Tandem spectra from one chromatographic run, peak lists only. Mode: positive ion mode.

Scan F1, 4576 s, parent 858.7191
m/e: 183.962; 185.057; 840.827; 841.651
I(rel): 100; 5; 4; 3

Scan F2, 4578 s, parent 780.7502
m/e: 132.911; 146.980; 165.184; 184.071; 191.187; 240.778; 390.777; 444.105; 479.100; 597.473
I(rel): 30; 76; 36; 100; 27; 30; 33; 28; 33; 79

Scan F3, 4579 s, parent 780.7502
m/e: 392.265; 420.333; 597.493; 696.531; 721.357; 722.618; 737.594; 762.442; 763.522; 772.032
I(rel): 11; 17; 10; 10; 100; 12; 58; 46; 46; 14

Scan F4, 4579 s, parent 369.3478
m/e: 109.100; 135.115; 147.115; 149.130; 161.130; 175.146; 243.207; 259.239; 327.074; 369.347
I(rel): 7; 11; 12; 7; 13; 6; 6; 6; 19; 100

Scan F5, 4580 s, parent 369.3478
m/e: 161.122; 189.141; 203.140; 233.176; 243.199; 257.283; 259.207; 287.266; 327.094; 351.235
I(rel): 62; 48; 66; 58; 85; 55; 49; 74; 76; 100

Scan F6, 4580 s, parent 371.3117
m/e: 101.059; 106.085; 111.043; 116.967; 129.053; 135.115; 195.033; 268.260; 285.007; 371.311
I(rel): 33; 10; 57; 48; 42; 10; 100; 15; 17; 10

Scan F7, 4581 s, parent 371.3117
m/e: 111.050; 128.986; 147.005; 241.079; 259.107; 311.088; 329.084; 353.227; 354.164; 355.056
I(rel): 4; 21; 23; 27; 100; 3; 6; 19; 6; 34

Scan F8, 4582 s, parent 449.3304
m/e: 290.102; 291.191; 308.175; 389.154; 390.355; 391.279; 403.425; 413.327; 431.343; 432.191
I(rel): 30; 17; 15; 28; 15; 32; 17; 24; 100; 16

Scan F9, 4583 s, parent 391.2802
m/e: 71.078; 148.961; 166.995; 261.078; 279.095; 373.299; 374.231
I(rel): 9; 88; 20; 20; 100; 6; 2

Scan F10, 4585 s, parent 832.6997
m/e: 183.966; 185.063; 186.185; 355.106; 464.285; 647.675; 649.376; 772.856; 814.660; 823.058
I(rel): 100; 15; 4; 3; 3; 5; 3; 5; 9; 3

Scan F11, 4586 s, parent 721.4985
m/e: 184.043; 184.995; 437.358; 483.470; 595.556; 661.601; 677.612; 685.295; 703.552; 704.459
I(rel): 100; 19; 4; 5; 8; 9; 8; 4; 17; 7

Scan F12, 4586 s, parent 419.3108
m/e: 95.084; 109.100; 121.100; 123.115; 135.079; 149.021; 275.972; 361.165; 401.248; 419.314
I(rel): 5; 6; 4; 4; 19; 100; 3; 6; 4; 19

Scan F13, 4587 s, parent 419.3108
m/e: 127.051; 148.970; 275.087; 293.201; 359.194; 361.199; 375.286; 383.292; 401.335; 402.271
I(rel): 52; 17; 100; 42; 7; 5; 5; 6; 24; 16

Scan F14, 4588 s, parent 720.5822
m/e: 184.020; 594.510; 660.553; 701.921; 702.641; 703.662; 712.028
I(rel): 100; 2; 3; 2; 9; 4; 2

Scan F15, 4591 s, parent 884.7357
m/e: 183.972; 185.036; 592.506; 599.553; 772.766; 825.605; 849.350; 866.183; 866.843; 867.793
I(rel): 100; 3; 2; 3; 3; 2; 2; 4; 13; 6

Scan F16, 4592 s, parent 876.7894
m/e: 95.085; 97.100; 109.100; 121.100; 146.980; 184.071; 265.250; 577.511; 603.526; 817.597
I(rel): 17; 8; 15; 10; 9; 88; 21; 100; 46; 8

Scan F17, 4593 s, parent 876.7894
m/e: 549.504; 575.624; 577.595; 603.655; 605.761; 817.724; 818.836; 858.591; 859.837; 867.950
I(rel): 3; 6; 100; 36; 5; 20; 4; 4; 14; 2

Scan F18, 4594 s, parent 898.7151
m/e: 183.992; 577.659; 599.615; 601.617; 786.822; 839.716; 863.393; 880.004; 880.995; 881.806
I(rel): 100; 12; 22; 19; 11; 11; 12; 18; 16; 92

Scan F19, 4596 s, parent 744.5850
m/e: 184.010; 603.616; 684.604; 725.797; 726.645; 727.633
I(rel): 52; 100; 4; 3; 6; 6

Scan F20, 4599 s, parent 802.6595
m/e: 183.982; 510.456; 740.714; 755.089; 759.206; 759.811; 784.717; 785.561
I(rel): 100; 2; 2; 2; 4; 2; 6; 3

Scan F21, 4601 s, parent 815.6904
m/e: 183.968; 185.159; 598.310; 641.612; 683.535; 717.484; 757.576; 790.898; 797.733; 798.590
I(rel): 100; 6; 7; 7; 8; 11; 13; 7; 36; 7

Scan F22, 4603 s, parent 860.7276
m/e: 184.059; 185.104; 186.188; 604.323; 675.756; 787.069; 801.349; 842.294; 843.019; 843.936
I(rel): 100; 16; 10; 6; 5; 7; 5; 8; 15; 14

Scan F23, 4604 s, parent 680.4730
m/e: 455.710; 568.308; 606.345; 608.486; 620.275; 621.763; 624.534; 661.832; 662.553; 663.416
I(rel): 12; 34; 21; 13; 18; 21; 72; 40; 100; 65

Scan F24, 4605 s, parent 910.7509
m/e: 184.051; 626.653; 628.531; 799.122; 825.719; 851.849; 852.930; 892.421; 893.383; 894.119
I(rel): 81; 36; 42; 45; 36; 100; 85; 80; 48; 58

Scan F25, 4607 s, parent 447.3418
m/e: 85.115; 141.038; 148.978; 289.097; 307.237; 374.015; 387.317; 404.478; 429.516; 431.225
I(rel): 10; 64; 10; 100; 35; 2; 7; 3; 20; 2

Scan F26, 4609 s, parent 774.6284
m/e: 184.056; 510.393; 531.307; 558.608; 705.008; 715.428; 731.733; 753.981; 756.916; 765.845
I(rel): 100; 2; 2; 5; 2; 3; 11; 2; 5; 2

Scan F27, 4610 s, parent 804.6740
m/e: 184.016; 184.973; 591.435; 663.505; 786.671; 787.447
I(rel): 100; 3; 5; 4; 7; 3

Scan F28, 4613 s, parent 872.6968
m/e: 184.026; 490.446; 492.496; 573.658; 575.611; 687.716; 813.820; 838.920; 854.757; 855.804
I(rel): 100; 10; 7; 6; 6; 12; 14; 6; 24; 27

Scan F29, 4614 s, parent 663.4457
m/e: 439.197; 495.259; 551.321; 607.382
I(rel): 16; 100; 56; 11

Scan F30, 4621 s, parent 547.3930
m/e: 95.085; 109.100; 121.063; 133.084; 165.089; 193.010; 263.015; 292.231; 305.134
I(rel): 3; 2; 3; 11; 3; 15; 7; 4; 100

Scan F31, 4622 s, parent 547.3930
m/e: 305.076; 323.222; 417.348; 435.182; 487.292; 489.202; 511.545; 529.424; 530.433; 538.548
I(rel): 100; 19; 5; 61; 5; 8; 5; 24; 38; 5

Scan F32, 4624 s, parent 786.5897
m/e: 184.021; 411.314; 457.469; 504.472; 603.774; 645.640; 652.212; 751.504; 768.630; 769.592
I(rel): 100; 3; 3; 3; 4; 3; 3; 4; 9; 7

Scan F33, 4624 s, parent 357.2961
m/e: 115.038; 133.047; 207.967; 266.997; 285.008; 286.888; 287.003; 314.920; 332.931; 339.231
I(rel): 100; 5; 8; 5; 5; 5; 15; 8; 8; 8

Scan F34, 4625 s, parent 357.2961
m/e: 115.085; 133.047; 227.163; 245.210; 283.241; 297.162; 311.160; 321.214; 339.286; 340.156
I(rel): 37; 14; 13; 100; 10; 19; 8; 11; 35; 17

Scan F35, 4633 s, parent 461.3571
m/e: 95.085; 109.100; 137.999; 149.021; 161.998; 179.025; 205.971; 222.974; 223.975; 224.976
I(rel): 11; 14; 16; 48; 7; 8; 7; 100; 25; 27

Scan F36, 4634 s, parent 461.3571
m/e: 141.173; 155.190; 289.245; 303.157; 307.241; 401.312; 403.311; 443.312; 444.421; 452.343
I(rel): 27; 30; 52; 25; 33; 60; 53; 100; 30; 37

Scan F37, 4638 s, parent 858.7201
m/e: 184.022; 185.079; 594.590; 675.786; 840.781
I(rel): 100; 5; 2; 2; 2

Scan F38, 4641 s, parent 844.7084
m/e: 184.017; 464.500; 523.670; 537.694; 659.730; 723.432; 785.734; 818.994; 826.803; 827.522
I(rel): 100; 3; 3; 4; 6; 4; 9; 3; 15; 7

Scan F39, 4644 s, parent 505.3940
m/e: 411.246; 445.151; 446.321; 447.271; 459.251; 462.441; 469.445; 487.452; 488.388; 496.755
I(rel): 12; 43; 26; 38; 14; 15; 17; 100; 74; 26

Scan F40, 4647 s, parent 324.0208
m/e: 212.017; 253.017; 263.983; 265.037; 266.098; 282.200; 289.226; 305.332; 306.240; 307.286
I(rel): 3; 3; 100; 47; 4; 5; 4; 10; 15; 12

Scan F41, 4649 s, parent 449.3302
m/e: 142.114; 179.009; 291.136; 389.131; 391.190; 393.399; 405.160; 407.236; 431.278; 432.205
I(rel): 12; 12; 13; 26; 35; 11; 18; 15; 100; 60

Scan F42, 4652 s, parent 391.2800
m/e: 113.055; 148.938; 166.930; 261.063; 279.089; 373.357; 374.161
I(rel): 27; 84; 19; 23; 100; 6; 2

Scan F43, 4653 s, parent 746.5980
m/e: 183.995; 547.347; 605.637; 703.536; 727.622; 728.765; 729.593
I(rel): 100; 6; 29; 4; 3; 5; 2

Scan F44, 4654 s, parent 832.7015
m/e: 184.032; 185.006; 186.042; 576.973; 594.712; 772.549; 773.617; 814.632; 815.642; 817.157
I(rel): 100; 10; 4; 4; 4; 2; 3; 5; 5; 2

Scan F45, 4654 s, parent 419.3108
m/e: 109.100; 117.068; 121.099; 123.115; 135.079; 135.114; 149.021; 275.968; 360.834; 361.168
I(rel): 15; 7; 5; 9; 17; 5; 100; 5; 20; 13

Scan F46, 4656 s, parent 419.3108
m/e: 71.092; 85.078; 127.049; 148.923; 275.092; 293.079; 359.082; 361.184; 401.291; 402.282
I(rel): 4; 7; 49; 16; 100; 36; 7; 8; 25; 11

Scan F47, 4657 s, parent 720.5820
m/e: 183.995; 579.549; 593.456; 660.655; 702.430; 703.400
I(rel): 100; 3; 3; 3; 6; 3

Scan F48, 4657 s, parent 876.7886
m/e: 95.084; 109.100; 121.100; 146.980; 184.071; 185.075; 265.249; 577.511; 603.526; 817.598
I(rel): 15; 14; 9; 16; 95; 11; 19; 100; 44; 15

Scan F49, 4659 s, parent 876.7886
m/e: 575.590; 577.527; 579.503; 603.624; 605.716; 816.476; 817.708; 818.702; 859.071; 859.942
I(rel): 5; 100; 5; 45; 7; 7; 55; 8; 7; 25

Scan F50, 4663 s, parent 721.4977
m/e: 184.029; 185.054; 364.351; 579.464; 663.572; 679.454; 693.014; 703.792; 704.815; 705.661
I(rel): 28; 11; 6; 7; 7; 5; 6; 13; 24; 100

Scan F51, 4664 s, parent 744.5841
m/e: 183.966; 603.568; 684.614; 685.714; 700.121; 725.972; 726.832; 727.589
I(rel): 62; 100; 4; 5; 2; 4; 7; 4

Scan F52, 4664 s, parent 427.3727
m/e: 101.059; 109.100; 111.043; 129.053; 139.110; 147.063; 185.115; 203.126; 312.919; 330.959
I(rel): 52; 4; 100; 59; 5; 7; 9; 4; 8; 5

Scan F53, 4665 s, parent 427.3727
m/e: 111.057; 128.982; 185.081; 269.197; 287.217; 315.289; 367.092; 369.343; 409.317; 410.358
I(rel): 3; 15; 4; 100; 27; 12; 10; 4; 14; 8

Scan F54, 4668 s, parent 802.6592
m/e: 184.016; 661.715
I(rel): 100; 3

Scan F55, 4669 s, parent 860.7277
m/e: 184.011; 185.026; 186.068; 675.629; 800.523; 801.591; 802.554; 826.188; 831.728; 842.896
I(rel): 100; 20; 7; 5; 4; 6; 4; 4; 4; 14

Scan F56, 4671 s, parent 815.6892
m/e: 183.986; 294.286; 533.312; 573.517; 755.618; 756.604; 789.945; 793.474; 797.730; 798.722
I(rel): 100; 8; 7; 11; 10; 8; 8; 7; 75; 25

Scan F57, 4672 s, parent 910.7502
m/e: 184.069; 627.835; 799.161; 825.727; 850.713; 852.882; 874.767; 891.714; 892.739; 893.803
I(rel): 100; 24; 22; 44; 54; 27; 20; 19; 47; 38

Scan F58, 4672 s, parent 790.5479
m/e: 128.106; 133.084; 164.006; 184.071; 185.074; 186.075; 649.508
I(rel): 4; 3; 2; 100; 12; 5; 6

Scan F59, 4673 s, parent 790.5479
m/e: 184.103; 591.451; 605.695; 649.624; 667.624; 731.565; 747.493; 754.116; 772.799; 773.624
I(rel): 87; 36; 25; 62; 32; 100; 47; 30; 36; 91

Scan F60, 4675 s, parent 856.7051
m/e: 183.975; 592.643; 599.553; 600.514; 616.481; 797.646; 848.139
I(rel): 100; 2; 3; 3; 3; 2; 2

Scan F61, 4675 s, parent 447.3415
m/e: 85.115; 99.121; 141.051; 148.994; 288.039; 289.105; 307.134; 387.267; 389.267; 429.400
I(rel): 8; 10; 64; 9; 5; 100; 36; 6; 5; 14

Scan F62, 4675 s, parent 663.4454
m/e: 439.198; 495.259; 551.321; 607.382
I(rel): 14; 100; 71; 17

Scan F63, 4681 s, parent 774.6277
m/e: 184.002; 615.739; 633.647; 731.597; 756.761; 758.817
I(rel): 100; 2; 5; 10; 3; 2

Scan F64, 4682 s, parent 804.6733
m/e: 183.949; 184.987; 529.284; 591.461; 663.379; 744.602; 761.608; 786.240; 786.966; 787.706
I(rel): 100; 4; 3; 3; 2; 2; 3; 6; 7; 5

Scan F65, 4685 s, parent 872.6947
m/e: 184.059; 309.277; 464.274; 492.536; 687.738; 812.137; 812.999; 813.671; 854.849; 855.594
I(rel): 100; 7; 15; 13; 6; 7; 7; 16; 10; 25

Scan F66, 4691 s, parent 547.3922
m/e: 305.122; 323.087; 417.193; 435.232; 487.248; 488.276; 489.214; 529.306; 530.339; 538.648
I(rel): 100; 25; 9; 50; 7; 4; 6; 20; 44; 3

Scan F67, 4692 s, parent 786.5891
m/e: 183.987; 505.441; 684.628; 726.716; 727.570; 768.358; 769.510
I(rel): 100; 4; 3; 3; 6; 7; 9

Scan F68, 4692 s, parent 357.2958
m/e: 95.084; 109.100; 115.038; 116.966; 123.115; 135.115; 205.963; 272.912; 287.003; 314.921
I(rel): 9; 9; 100; 6; 6; 7; 7; 7; 20; 10

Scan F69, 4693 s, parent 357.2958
m/e: 115.056; 133.098; 227.267; 245.115; 283.310; 297.147; 299.151; 315.113; 339.211; 340.167
I(rel): 32; 19; 13; 100; 11; 13; 12; 12; 60; 11

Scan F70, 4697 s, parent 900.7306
m/e: 184.014; 520.516; 601.568; 603.568; 618.580; 717.712; 840.453; 841.784; 882.802; 883.880
I(rel): 100; 9; 80; 40; 8; 9; 9; 53; 40; 58

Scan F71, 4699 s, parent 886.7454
m/e: 183.982; 185.006; 504.550; 799.359; 826.221; 827.807; 868.322; 869.096; 869.791; 877.312
I(rel): 100; 16; 7; 7; 11; 11; 10; 16; 9; 10

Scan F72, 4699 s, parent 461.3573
m/e: 95.084; 109.100; 137.999; 149.021; 179.025; 222.973; 223.975; 224.976; 403.231; 459.183
I(rel): 9; 11; 19; 56; 25; 100; 36; 18; 9; 9

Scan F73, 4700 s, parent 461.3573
m/e: 289.144; 303.250; 387.238; 401.180; 403.252; 416.179; 419.317; 433.226; 443.452; 444.412
I(rel): 47; 31; 15; 51; 100; 17; 13; 14; 54; 39

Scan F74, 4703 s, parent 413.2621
m/e: 255.194; 269.268; 299.215; 301.121; 313.284; 352.974; 355.070; 371.088; 395.316; 396.279
I(rel): 12; 16; 7; 100; 7; 26; 13; 15; 57; 7

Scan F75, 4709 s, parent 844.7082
m/e: 183.988; 464.453; 587.976; 659.677; 720.910; 784.743; 785.593; 802.188; 826.279; 827.336
I(rel): 100; 9; 4; 11; 6; 9; 12; 5; 17; 13

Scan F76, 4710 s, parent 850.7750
m/e: 146.980; 184.071; 398.991; 400.992; 551.496; 577.511; 645.608; 667.590; 674.941; 791.582
I(rel): 30; 100; 7; 33; 20; 37; 12; 7; 21; 33

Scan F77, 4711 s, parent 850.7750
m/e: 550.938; 551.620; 577.621; 667.774; 709.765; 790.635; 791.621; 792.581; 807.775; 832.618
I(rel): 5; 19; 36; 6; 3; 3; 100; 12; 4; 6

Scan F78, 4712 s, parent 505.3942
m/e: 363.431; 420.495; 429.248; 445.222; 447.299; 461.185; 469.444; 487.396; 488.359; 496.868
I(rel): 15; 11; 9; 46; 36; 10; 16; 100; 50; 78

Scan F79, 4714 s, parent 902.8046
m/e: 124.998; 184.071; 185.074; 186.075; 265.250; 603.526; 605.542; 843.611
I(rel): 2; 100; 16; 5; 3; 33; 2; 6

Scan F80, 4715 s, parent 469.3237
m/e: 95.085; 97.100; 109.100; 141.975; 171.003; 316.966; 329.168; 347.168; 409.213; 469.322
I(rel): 4; 2; 3; 2; 3; 6; 24; 4; 3; 100

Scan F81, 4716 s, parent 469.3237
m/e: 329.298; 358.999; 409.176; 410.390; 411.450; 427.354; 437.377; 451.313; 452.448; 460.428
I(rel): 34; 13; 100; 22; 37; 24; 18; 100; 63; 16

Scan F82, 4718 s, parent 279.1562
m/e: 149.052; 167.198; 201.200; 205.133; 209.123; 219.119; 233.168; 237.182; 249.814; 261.228
I(rel): 29; 19; 12; 100; 12; 43; 18; 16; 18; 84

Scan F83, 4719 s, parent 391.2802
m/e: 113.071; 148.982; 167.013; 261.016; 279.096; 331.109; 373.257
I(rel): 29; 95; 20; 25; 100; 2; 6

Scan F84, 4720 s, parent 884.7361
m/e: 183.999; 184.880; 504.397; 592.556; 599.543; 602.624; 824.827; 825.950; 866.753
I(rel): 100; 3; 3; 3; 3; 2; 7; 4; 7

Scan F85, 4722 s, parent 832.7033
m/e: 183.999; 184.952; 576.729; 591.530; 594.578; 772.505; 773.514; 790.063; 814.734; 815.839
I(rel): 100; 6; 3; 2; 3; 2; 3; 3; 9; 2

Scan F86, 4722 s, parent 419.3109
m/e: 107.084; 109.100; 121.100; 135.079; 135.115; 149.021; 275.969; 360.834; 361.168; 401.239
I(rel): 6; 6; 5; 17; 5; 100; 5; 18; 13; 6

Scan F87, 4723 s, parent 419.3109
m/e: 127.100; 148.953; 275.057; 293.198; 326.948; 359.023; 361.117; 375.045; 401.361; 402.253
I(rel): 46; 13; 100; 35; 4; 10; 5; 4; 31; 16

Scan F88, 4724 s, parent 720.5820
m/e: 183.997; 482.517; 535.193; 579.559; 580.538; 594.545; 660.317; 662.358; 702.343; 703.476
I(rel): 100; 2; 3; 3; 2; 6; 4; 2; 13; 4

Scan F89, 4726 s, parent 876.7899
m/e: 95.084; 97.100; 109.100; 146.980; 184.071; 185.075; 265.249; 577.511; 603.526; 817.597
I(rel): 14; 7; 8; 15; 100; 13; 14; 82; 35; 13

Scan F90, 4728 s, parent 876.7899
m/e: 183.990; 549.705; 575.534; 576.622; 577.550; 603.645; 605.600; 817.704; 858.775; 859.882
I(rel): 4; 4; 6; 5; 100; 38; 5; 64; 7; 16

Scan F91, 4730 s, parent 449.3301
m/e: 179.033; 291.171; 361.218; 389.124; 390.036; 391.104; 407.258; 431.353; 432.332; 449.335
I(rel): 10; 8; 8; 39; 10; 42; 11; 100; 19; 75

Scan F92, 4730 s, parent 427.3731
m/e: 95.084; 101.059; 111.043; 129.053; 139.110; 185.113; 205.965; 300.950; 312.920; 324.323
I(rel): 7; 62; 100; 38; 6; 5; 4; 5; 7; 6

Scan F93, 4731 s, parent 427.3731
m/e: 111.002; 128.984; 185.174; 269.131; 287.166; 297.280; 315.271; 367.064; 409.341; 410.314
I(rel): 3; 11; 4; 100; 24; 2; 7; 8; 13; 7

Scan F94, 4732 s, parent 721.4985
m/e: 184.089; 185.018; 364.326; 579.391; 661.896; 662.632; 663.945; 679.835; 704.593; 705.536
I(rel): 23; 6; 5; 4; 9; 4; 6; 6; 13; 100

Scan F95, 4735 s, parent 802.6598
m/e: 184.004; 184.983; 425.171; 546.578; 742.713; 759.632; 783.941; 784.800; 785.645; 793.461
I(rel): 100; 4; 2; 2; 4; 3; 4; 10; 2; 2

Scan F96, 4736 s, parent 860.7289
m/e: 184.021; 185.117; 186.103; 504.613; 604.391; 719.741; 799.822; 842.708; 843.778; 851.852
I(rel): 100; 27; 11; 4; 5; 4; 4; 13; 10; 5

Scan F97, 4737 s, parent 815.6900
m/e: 183.964; 497.339; 691.530; 756.391; 758.383; 779.883; 797.068; 797.853; 798.668; 806.355
I(rel): 100; 10; 20; 35; 12; 12; 14; 63; 11; 9

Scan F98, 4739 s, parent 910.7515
m/e: 184.077; 626.739; 627.613; 825.730; 850.713; 851.669; 852.747; 874.320; 892.925; 893.782
I(rel): 70; 29; 29; 37; 71; 100; 43; 25; 47; 30

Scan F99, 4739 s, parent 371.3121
m/e: 101.058; 106.085; 111.043; 116.967; 129.053; 133.084; 195.033; 268.259; 285.006; 285.903
I(rel): 45; 11; 90; 34; 75; 14; 100; 15; 19; 21

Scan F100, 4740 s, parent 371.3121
m/e: 128.998; 147.100; 241.111; 259.156; 268.310; 311.008; 329.085; 353.307; 354.264; 355.103
I(rel): 26; 19; 27; 100; 3; 6; 3; 22; 7; 28

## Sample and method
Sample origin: Homo sapiens
Acquired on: LTQ Orbitrap Velos
Sample: extract: MPLEx chloroform/methanol, organic phase (lipids); time: 24 h; treatment: mock infection; method: lipidomics LC-MS/MS, positive mode, C18 column, LTQ Orbitrap Velos; material: cultured lung cells, lipid extract; strain: Calu-3
Dataset: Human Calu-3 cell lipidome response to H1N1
